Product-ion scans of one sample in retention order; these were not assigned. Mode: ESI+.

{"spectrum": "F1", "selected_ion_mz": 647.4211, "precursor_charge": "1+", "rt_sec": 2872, "mz_values": [479.2349,535.2975,591.3603,647.4229], "intensity_values": [54,514,999,901]}

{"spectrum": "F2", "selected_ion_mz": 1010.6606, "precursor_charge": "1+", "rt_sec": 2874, "mz_values": [668.7894,686.8161,830.9937,848.8474,896.9592,898.9753,950.9878,970.2192,992.9307,994.0403], "intensity_values": [47,46,121,89,67,69,114,97,999,113]}

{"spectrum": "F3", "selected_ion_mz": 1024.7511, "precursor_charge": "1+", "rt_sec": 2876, "mz_values": [99.0441,111.0441,133.0859,155.0704,227.2007,255.2319,283.2635,309.2795], "intensity_values": [25,28,22,26,800,999,856,23]}

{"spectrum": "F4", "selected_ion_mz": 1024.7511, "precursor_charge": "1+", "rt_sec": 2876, "mz_values": [256.0499,487.5646,515.5167,531.6891,543.5551,559.6012,587.6763,781.7749,1007.0463,1008.0142], "intensity_values": [463,96,189,68,77,91,65,71,195,999]}

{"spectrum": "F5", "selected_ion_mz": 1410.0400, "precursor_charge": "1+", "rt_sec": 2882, "mz_values": [704.8018,705.7733,706.7450,718.8074,719.7812,720.7854,887.8307,888.9399,1350.3741,1351.4241], "intensity_values": [887,999,240,138,150,33,45,65,42,24]}

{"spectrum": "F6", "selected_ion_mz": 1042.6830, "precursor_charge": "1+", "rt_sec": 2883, "mz_values": [498.6004,538.6871,556.7166,718.7334,821.6904,880.8075,950.8533,951.9381,1025.0474,1026.1465], "intensity_values": [39,164,999,258,42,487,21,177,85,23]}

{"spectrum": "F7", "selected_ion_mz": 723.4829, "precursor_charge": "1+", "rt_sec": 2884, "mz_values": [184.1657,364.3839,390.4226,391.4173,482.5191,664.6835,665.7666,704.7869,705.7534,706.7324], "intensity_values": [393,183,331,125,119,999,174,245,508,162]}

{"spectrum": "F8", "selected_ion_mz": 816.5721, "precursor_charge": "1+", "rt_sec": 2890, "mz_values": [184.1492,534.5328,631.8179,675.7656,705.0652,780.9939,782.9938,798.9073,799.9908,805.6361], "intensity_values": [182,88,797,134,161,155,292,999,219,90]}

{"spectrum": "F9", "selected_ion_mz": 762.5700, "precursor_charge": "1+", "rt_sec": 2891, "mz_values": [184.0851,475.5123,575.6808,576.7061,577.6958,603.8495,621.7228,675.5938,704.7141,744.7666], "intensity_values": [171,24,140,173,999,41,548,57,80,69]}

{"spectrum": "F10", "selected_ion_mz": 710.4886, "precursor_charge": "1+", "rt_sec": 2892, "mz_values": [479.2356,495.2662,497.2458,535.2975,551.3292,553.3085,591.3604,609.3704,647.4230,665.4324], "intensity_values": [32,35,161,250,29,340,683,280,999,95]}

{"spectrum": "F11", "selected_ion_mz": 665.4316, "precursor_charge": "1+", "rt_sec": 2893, "mz_values": [553.5157,591.5961,609.5867,647.6564,648.5173], "intensity_values": [26,105,388,999,57]}

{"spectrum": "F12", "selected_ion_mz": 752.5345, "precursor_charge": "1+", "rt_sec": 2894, "mz_values": [184.1307,363.3882,364.3618,389.4211,390.4040,611.7888,647.7361,665.6544,692.6594,734.8951], "intensity_values": [999,311,102,111,801,214,139,280,123,333]}

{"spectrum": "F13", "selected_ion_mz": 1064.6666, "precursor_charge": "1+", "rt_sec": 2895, "mz_values": [527.3594,902.9136,903.8730], "intensity_values": [37,999,351]}

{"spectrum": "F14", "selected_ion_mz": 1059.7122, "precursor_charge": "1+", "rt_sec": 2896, "mz_values": [502.6510,704.9557,764.4435,832.9225,839.0383,876.8492,1001.1494,1025.1018,1042.0085,1045.4971], "intensity_values": [296,999,374,264,485,261,323,594,799,362]}

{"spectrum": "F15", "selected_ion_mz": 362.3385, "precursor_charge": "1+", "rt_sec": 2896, "mz_values": [94.9944,109.1012,123.1175,177.0648,213.1788,214.7668,218.0693,309.1197,332.3646,362.3404], "intensity_values": [23,59,34,27,28,26,29,31,30,999]}

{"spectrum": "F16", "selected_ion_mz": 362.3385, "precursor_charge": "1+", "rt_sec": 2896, "mz_values": [121.1026,138.1729,193.1340,263.2310,267.1794,302.8040,305.3728,306.2978,307.2003,346.1564], "intensity_values": [824,328,431,325,292,570,628,527,999,324]}

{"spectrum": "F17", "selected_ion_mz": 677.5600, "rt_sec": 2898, "mz_values": [184.1393,565.4595,621.5373,659.7085], "intensity_values": [999,28,73,103]}

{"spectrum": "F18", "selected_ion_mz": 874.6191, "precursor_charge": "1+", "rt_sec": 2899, "mz_values": [210.2154,363.4184,614.8324,689.9161,762.9313,816.8707,839.8292,841.0125,856.1891,857.0343], "intensity_values": [447,222,127,999,72,103,79,80,175,437]}

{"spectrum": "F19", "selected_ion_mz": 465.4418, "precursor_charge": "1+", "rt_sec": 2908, "mz_values": [99.0872,123.1199,155.1566,179.2130,238.1791,255.2901,408.7277,410.4410,435.6829,437.6901], "intensity_values": [172,211,999,132,67,112,127,80,224,77]}

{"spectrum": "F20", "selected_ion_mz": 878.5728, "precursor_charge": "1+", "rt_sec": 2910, "mz_values": [494.6019,679.6392,737.9603,791.7594,819.0055,820.9518,833.7920,860.1167,860.9607,861.8909], "intensity_values": [309,323,281,415,364,316,292,671,999,314]}

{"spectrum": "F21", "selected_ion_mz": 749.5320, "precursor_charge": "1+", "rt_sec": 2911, "mz_values": [109.1014,131.0873,184.0734,185.0769,227.2014,255.2298,359.2614,360.2617,749.5308], "intensity_values": [21,21,999,150,36,28,22,54,101]}

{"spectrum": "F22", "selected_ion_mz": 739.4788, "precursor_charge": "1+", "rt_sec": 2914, "mz_values": [184.2024,488.6876,598.6552,599.7407,680.9080,681.8091,695.7637,721.8383,722.7792,723.7821], "intensity_values": [863,235,144,937,313,469,171,480,999,124]}

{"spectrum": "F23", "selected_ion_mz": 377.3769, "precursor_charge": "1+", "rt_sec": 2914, "mz_values": [95.0857,97.1014,109.1013,111.1170,123.1170,125.0962,149.1326,167.1433,191.1796,377.3804], "intensity_values": [120,140,231,130,263,120,121,193,120,999]}

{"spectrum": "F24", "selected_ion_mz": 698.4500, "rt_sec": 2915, "mz_values": [184.0733,311.2577,311.2960,314.3425,335.2576,337.2733,362.2471,384.4196,385.4214,639.4547], "intensity_values": [163,180,121,117,108,477,212,999,357,122]}

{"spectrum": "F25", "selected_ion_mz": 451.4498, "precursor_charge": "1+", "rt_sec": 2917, "mz_values": [111.1373,125.1562,129.1106,167.1105,293.3644,391.6610,392.6604,404.6891,407.6727], "intensity_values": [919,999,724,198,259,471,167,173,515]}

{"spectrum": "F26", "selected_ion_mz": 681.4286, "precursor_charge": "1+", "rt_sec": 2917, "mz_values": [184.0735,185.0772,513.2407,535.2977,537.2766,569.3033,591.3607,593.3395,625.3652,647.4227], "intensity_values": [351,134,999,209,271,826,237,165,238,165]}

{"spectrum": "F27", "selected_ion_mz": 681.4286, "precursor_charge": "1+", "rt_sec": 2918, "mz_values": [184.1281,569.4616,591.5424,625.5192,626.3062,647.5927], "intensity_values": [24,155,30,999,59,113]}

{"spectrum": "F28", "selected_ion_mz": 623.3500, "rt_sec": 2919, "mz_values": [399.0997,455.1620,511.2234,511.2953,567.2746,567.3491], "intensity_values": [37,327,999,41,115,58]}

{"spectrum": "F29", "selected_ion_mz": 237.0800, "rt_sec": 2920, "mz_values": [116.9681,134.9786,152.9891,195.0362,237.0835], "intensity_values": [999,100,31,795,33]}

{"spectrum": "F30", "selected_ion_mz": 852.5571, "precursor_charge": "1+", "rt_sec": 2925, "mz_values": [184.1826,583.7156,737.7345,740.0092,792.8893,793.8123,794.8690,796.6025,817.0712,834.8940], "intensity_values": [496,300,147,119,159,165,199,161,190,999]}

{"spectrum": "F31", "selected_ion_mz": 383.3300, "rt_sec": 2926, "mz_values": [161.1236,163.2030,175.1953,177.1799,247.2975,253.2893,257.3083,323.3576,327.2553,365.4514], "intensity_values": [45,251,50,57,999,32,49,70,146,387]}

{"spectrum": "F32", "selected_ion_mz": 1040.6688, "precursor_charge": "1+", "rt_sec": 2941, "mz_values": [309.3763,518.7411,536.6598,554.7162,698.8386,716.8484,860.9240,878.8855,983.1176,1022.8668], "intensity_values": [21,35,150,79,32,22,130,87,21,999]}

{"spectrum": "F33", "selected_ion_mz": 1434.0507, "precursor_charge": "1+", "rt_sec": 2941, "mz_values": [704.6993,705.6014,718.7287,729.9031,730.7620,731.7442,744.7941,887.8110,913.8083,1375.2932], "intensity_values": [944,34,125,42,999,22,132,61,64,49]}

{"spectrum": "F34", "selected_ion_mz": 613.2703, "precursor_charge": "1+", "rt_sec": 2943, "mz_values": [340.1804,357.2505,594.3907,595.1344,596.3412,596.9976], "intensity_values": [173,20,27,64,999,26]}

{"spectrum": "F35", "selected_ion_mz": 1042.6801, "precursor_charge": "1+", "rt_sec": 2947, "mz_values": [536.8079,537.7526,538.6849,555.8506,556.7815,862.9415,880.9078,951.2928,951.9515,1024.9253], "intensity_values": [104,144,101,63,60,78,43,52,140,999]}

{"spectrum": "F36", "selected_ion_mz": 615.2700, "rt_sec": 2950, "mz_values": [340.1936,341.2373,342.1508,516.7432,541.5909,557.7591,595.9601,596.9089,597.8175,598.4606], "intensity_values": [43,57,112,35,34,35,37,81,362,999]}

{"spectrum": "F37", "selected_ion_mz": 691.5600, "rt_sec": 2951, "mz_values": [184.0734,185.0770,186.0777], "intensity_values": [999,263,107]}

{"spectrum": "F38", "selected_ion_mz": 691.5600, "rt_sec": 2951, "mz_values": [184.1198,185.1306,186.1081,672.7888,673.7776], "intensity_values": [999,287,121,50,180]}

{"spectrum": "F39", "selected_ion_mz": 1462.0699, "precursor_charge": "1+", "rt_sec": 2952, "mz_values": [730.7749,731.7661,732.7617,744.7543,745.8046,746.7313,913.8276,914.8579,1402.3950,1403.3542], "intensity_values": [912,999,211,128,173,28,44,61,43,23]}

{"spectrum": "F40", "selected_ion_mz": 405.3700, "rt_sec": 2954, "mz_values": [167.1534,293.3672,294.0390], "intensity_values": [30,999,167]}

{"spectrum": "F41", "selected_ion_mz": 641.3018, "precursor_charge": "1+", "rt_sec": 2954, "mz_values": [100.1121,106.9211,109.1004,335.9264,473.2815,484.2330,529.3439,540.2945,566.6017,585.4072], "intensity_values": [152,60,60,52,69,86,805,68,52,999]}

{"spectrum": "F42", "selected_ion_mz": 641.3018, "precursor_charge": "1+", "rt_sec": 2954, "mz_values": [529.6499,541.6045,542.6401,584.6743,585.6180,595.6342,596.6636,622.7848,623.7731,624.5721], "intensity_values": [70,102,178,51,999,77,267,204,346,107]}

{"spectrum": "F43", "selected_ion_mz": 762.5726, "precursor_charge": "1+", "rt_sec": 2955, "mz_values": [184.1476,575.7164,576.7855,577.7195,621.7778,663.5913,702.8708,704.7662,728.1288,744.9103], "intensity_values": [259,138,166,999,65,26,28,200,23,178]}

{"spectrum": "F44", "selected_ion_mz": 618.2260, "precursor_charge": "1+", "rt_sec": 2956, "mz_values": [106.9161,109.1012,367.8148,402.7303,411.9975,468.7487,472.7847,487.1206,545.5035,618.2275], "intensity_values": [61,67,69,48,54,54,66,60,70,999]}

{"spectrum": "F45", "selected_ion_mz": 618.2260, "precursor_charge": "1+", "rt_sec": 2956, "mz_values": [505.6053,506.5729,557.7756,559.7346,561.7213,582.7473,586.7460,599.7865,600.6980,601.5564], "intensity_values": [117,149,186,132,190,124,145,999,721,158]}

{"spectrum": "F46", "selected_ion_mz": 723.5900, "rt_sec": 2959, "mz_values": [124.9999,184.0735,185.0771,186.0782,540.4738], "intensity_values": [34,999,251,100,29]}

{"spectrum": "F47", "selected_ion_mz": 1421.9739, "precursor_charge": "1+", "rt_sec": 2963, "mz_values": [184.0734,185.0770,263.1425,977.9449,1189.9728,1262.6709,1262.9958,1298.5286,1300.5182,1421.9768], "intensity_values": [523,46,16,23,19,17,25,20,16,999]}

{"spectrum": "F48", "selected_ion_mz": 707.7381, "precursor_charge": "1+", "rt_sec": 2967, "mz_values": [184.0734,185.0773,186.0779,354.3735,355.3769,537.2634], "intensity_values": [999,53,68,129,140,23]}

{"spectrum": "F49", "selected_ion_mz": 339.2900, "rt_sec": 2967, "mz_values": [95.1151,123.1486,135.1319,137.1778,151.1387,153.1228,179.2121,191.2296,248.1645,322.3420], "intensity_values": [778,250,999,295,408,188,75,315,44,100]}

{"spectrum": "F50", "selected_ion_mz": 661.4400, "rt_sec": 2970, "mz_values": [399.1728,493.2508,549.3130,605.3762,661.4387], "intensity_values": [20,137,460,861,999]}

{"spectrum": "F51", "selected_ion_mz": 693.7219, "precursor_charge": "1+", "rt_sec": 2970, "mz_values": [184.0734,185.0770,186.0776,340.3545,341.3624,354.3738,355.3765,481.2145,537.2759,593.3393], "intensity_values": [999,240,137,64,47,161,212,141,496,155]}

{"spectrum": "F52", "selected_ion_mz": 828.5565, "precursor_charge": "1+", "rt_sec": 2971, "mz_values": [184.1337,472.3484,476.4617,643.6830,687.9407,768.8800,783.2855,794.8228,810.7736,811.6252], "intensity_values": [336,147,107,99,115,90,91,177,999,92]}

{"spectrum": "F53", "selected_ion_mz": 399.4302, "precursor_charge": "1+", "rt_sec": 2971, "mz_values": [97.1012,199.0731,296.3340,353.3977,355.3779,369.3940,370.4051,371.4083,380.3908,381.3921], "intensity_values": [55,78,41,45,48,53,545,999,176,391]}

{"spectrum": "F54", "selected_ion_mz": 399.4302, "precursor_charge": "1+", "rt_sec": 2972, "mz_values": [199.1777,255.2973,296.2708,299.3430,353.7957,356.3035,368.6805,369.6844,372.7757,382.7433], "intensity_values": [134,179,31,999,76,81,31,45,30,96]}

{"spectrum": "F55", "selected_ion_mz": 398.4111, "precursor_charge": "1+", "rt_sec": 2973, "mz_values": [97.1011,328.3550,352.3917,354.3719,368.3899,370.4045,380.3887], "intensity_values": [39,23,33,57,40,999,360]}

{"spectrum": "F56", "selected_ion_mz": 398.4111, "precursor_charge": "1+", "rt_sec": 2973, "mz_values": [241.2283,252.2746,255.1183,268.1712,345.7630,362.7773,369.1506,371.4294,372.2767,382.2413], "intensity_values": [33,33,54,41,56,82,57,999,250,40]}

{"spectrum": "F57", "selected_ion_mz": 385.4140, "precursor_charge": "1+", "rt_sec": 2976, "mz_values": [102.8873,162.1243,163.1628,245.2422,281.2001,297.2522,298.3695,323.3467,336.6623,341.7737], "intensity_values": [267,243,190,216,999,508,366,235,192,647]}

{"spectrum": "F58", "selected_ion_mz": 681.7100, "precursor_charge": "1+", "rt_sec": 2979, "mz_values": [160.9770,184.0733,185.0777,186.0768,340.3575,341.3608,342.3654,370.2560,632.7012,649.5371], "intensity_values": [70,260,103,115,476,999,411,71,70,135]}

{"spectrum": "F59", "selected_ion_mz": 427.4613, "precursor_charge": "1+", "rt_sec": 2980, "mz_values": [129.1561,185.1667,203.1130,217.1772,269.2520,297.2930,315.3078,316.0255,383.4082,395.3683], "intensity_values": [88,486,186,130,727,319,999,77,48,43]}

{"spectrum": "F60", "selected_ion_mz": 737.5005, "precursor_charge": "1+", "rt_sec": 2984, "mz_values": [95.0863,155.0104,171.1380,172.1419,184.0734,185.0772,186.0786,311.2944,312.2971,737.4986], "intensity_values": [38,57,463,80,999,215,51,387,202,109]}

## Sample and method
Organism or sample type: Homo sapiens
Instrument: LTQ Orbitrap Velos
Preparation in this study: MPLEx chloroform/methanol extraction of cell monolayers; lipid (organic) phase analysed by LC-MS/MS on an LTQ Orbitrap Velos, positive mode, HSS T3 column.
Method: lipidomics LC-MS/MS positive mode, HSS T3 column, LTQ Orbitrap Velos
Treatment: icMERS-CoV infection
Material: primary human airway epithelial cells
Time: 12 h
Data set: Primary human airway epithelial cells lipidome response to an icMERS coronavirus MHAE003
